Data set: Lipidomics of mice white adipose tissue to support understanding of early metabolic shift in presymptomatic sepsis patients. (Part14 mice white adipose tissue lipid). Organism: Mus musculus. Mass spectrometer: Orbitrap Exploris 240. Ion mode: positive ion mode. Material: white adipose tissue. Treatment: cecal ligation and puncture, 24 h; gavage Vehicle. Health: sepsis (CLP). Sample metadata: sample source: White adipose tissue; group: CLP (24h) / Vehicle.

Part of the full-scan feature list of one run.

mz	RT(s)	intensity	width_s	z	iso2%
203.086	73	5.7e5	5	-	-
502.374	73	3.2e5	4	-	-
512.416	74	3.1e6	5	1	8
202.078	74	3.1e6	5	1	-
400.397	74	5.1e5	3	-	-
606.377	74	3.9e5	4	1	-
550.315	74	3.2e5	3	-	-
567.866	74	3.2e5	8	-	-
282.279	75	1.6e6	3	1	-
300.290	75	8.4e5	3	-	-
616.050	75	7.9e5	6	3	-
790.588	75	6.6e5	6	1	-
923.572	75	5.0e5	6	2	-
746.562	75	8.3e5	6	1	-
458.348	75	6.9e5	4	-	-
468.389	76	3.2e6	5	1	9
359.125	76	3.6e5	5	-	-
341.248	77	1.1e6	4	1	-
414.321	77	9.4e5	4	-	-
702.536	77	9.3e5	8	1	12
215.083	77	9.0e5	3	-	-
386.282	77	7.8e5	3	1	-
271.146	77	6.7e5	3	1	25
397.295	77	3.6e5	4	-	-
358.251	77	3.5e5	3	-	-
313.193	77	3.0e5	3	-	-
324.290	77	3.0e5	3	-	-
424.363	77	2.1e6	6	1	-
381.240	77	3.4e5	4	1	-
284.331	78	1.3e6	3	1	-
407.337	78	4.2e5	6	-	-
330.337	79	1.7e6	4	1	-
548.386	79	1.3e6	5	1	7
658.510	79	9.8e5	9	1	9
475.297	79	7.2e5	4	1	-
492.324	79	6.9e5	4	1	-
417.336	79	6.9e5	4	1	-
227.128	79	5.0e5	4	1	-
621.476	79	4.5e5	5	1	-
398.327	79	3.6e5	5	1	-
